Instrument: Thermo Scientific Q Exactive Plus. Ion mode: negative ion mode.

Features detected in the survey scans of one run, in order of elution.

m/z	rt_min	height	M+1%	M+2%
491.286	11.12	1.1e5	-	-
495.297	11.12	9.5e4	-	-
468.260	11.13	3.4e5	-	-
995.615	11.13	3.0e5	71	-
835.560	11.13	1.6e5	-	-
525.308	11.13	1.3e5	-	-
711.381	11.13	1.3e5	-	-
529.285	11.13	1.2e5	-	-
388.181	11.13	9.5e4	-	-
507.206	11.14	2.4e5	-	-
553.211	11.14	1.2e5	-	-
329.234	11.14	1.1e5	-	-
373.170	11.14	9.9e4	-	-
492.259	11.15	7.6e5	27	-
315.052	11.15	2.0e5	-	-
514.279	11.15	1.1e5	-	-
465.239	11.15	1.0e5	-	-
97.727	11.15	9.8e4	-	-
331.250	11.17	4.2e5	14	-
540.338	11.17	1.4e5	-	-
480.298	11.17	1.3e5	45	-
97.840	11.17	9.8e4	-	-
96.960	11.17	9.3e4	-	-
493.225	11.18	6.2e5	31	-
943.530	11.18	4.3e5	58	-
341.104	11.18	2.2e5	21	-
214.881	11.18	2.1e5	-	-
901.565	11.18	1.9e5	-	-
513.290	11.18	1.6e5	-	-
470.187	11.18	1.4e5	48	-
556.332	11.18	1.3e5	-	-
965.513	11.18	1.3e5	51	-
265.145	11.18	1.1e5	-	-
877.567	11.18	1.1e5	56	-
571.168	11.18	9.9e4	41	-
535.147	11.19	5.4e5	28	-
556.220	11.19	1.8e5	28	-
556.259	11.19	1.1e5	-	-
639.305	11.19	9.1e4	-	-
423.276	11.20	7.2e5	25	-
528.301	11.20	6.6e5	29	-
895.578	11.20	4.0e5	54	18
283.156	11.20	2.5e5	15	-
494.314	11.20	2.2e5	25	-
551.306	11.20	1.9e5	41	-
499.329	11.20	1.7e5	-	-
553.340	11.20	1.2e5	-	-
378.196	11.20	9.0e4	-	-
569.334	11.21	2.1e5	38	-
555.227	11.21	1.2e5	-	-
477.335	11.21	1.1e5	-	-
460.189	11.22	9.5e4	27	-
345.062	11.23	2.0e5	-	-
508.329	11.23	1.9e5	34	-
227.129	11.23	1.8e5	16	-
528.265	11.23	1.6e5	26	-
207.932	11.23	9.7e4	-	-
466.199	11.24	5.1e5	24	5
530.335	11.24	1.2e5	41	-
414.233	11.24	1.1e5	-	-
538.323	11.25	2.1e5	32	-
235.927	11.25	1.4e5	-	-
336.161	11.25	9.9e4	-	-
379.044	11.26	2.2e5	22	-
467.243	11.26	1.7e5	25	-
481.318	11.26	1.5e5	32	-
497.350	11.27	9.2e5	31	7
576.403	11.27	1.5e5	37	-
257.177	11.28	5.5e5	17	-
556.332	11.28	2.3e5	32	-
553.321	11.28	2.0e5	-	-
811.561	11.29	6.2e5	56	-
473.253	11.29	5.3e5	26	-
509.220	11.29	3.9e5	29	-
490.282	11.29	3.1e5	26	-
893.562	11.29	2.8e5	-	-
468.261	11.29	1.9e5	-	-
441.241	11.29	1.5e5	34	-
457.155	11.29	1.3e5	27	-
412.180	11.29	1.0e5	-	-
97.440	11.29	9.5e4	-	-
895.577	11.29	9.1e4	-	-
522.308	11.30	9.1e5	29	6
470.222	11.30	4.7e5	21	-
506.313	11.30	1.7e5	20	-
547.388	11.30	1.0e5	-	-
603.284	11.30	9.9e4	-	-
735.507	11.30	9.8e4	41	-
423.276	11.31	4.9e5	30	-
342.099	11.31	3.1e5	21	-
469.282	11.31	2.9e5	-	-
320.078	11.31	2.8e5	19	-
495.297	11.31	1.6e5	27	-
151.040	11.31	1.6e5	-	-
616.335	11.31	1.5e5	41	15
465.323	11.31	1.4e5	32	-
325.070	11.31	1.2e5	-	-
621.326	11.31	1.1e5	-	-
303.088	11.31	9.2e4	-	-
397.222	11.32	3.7e5	20	-
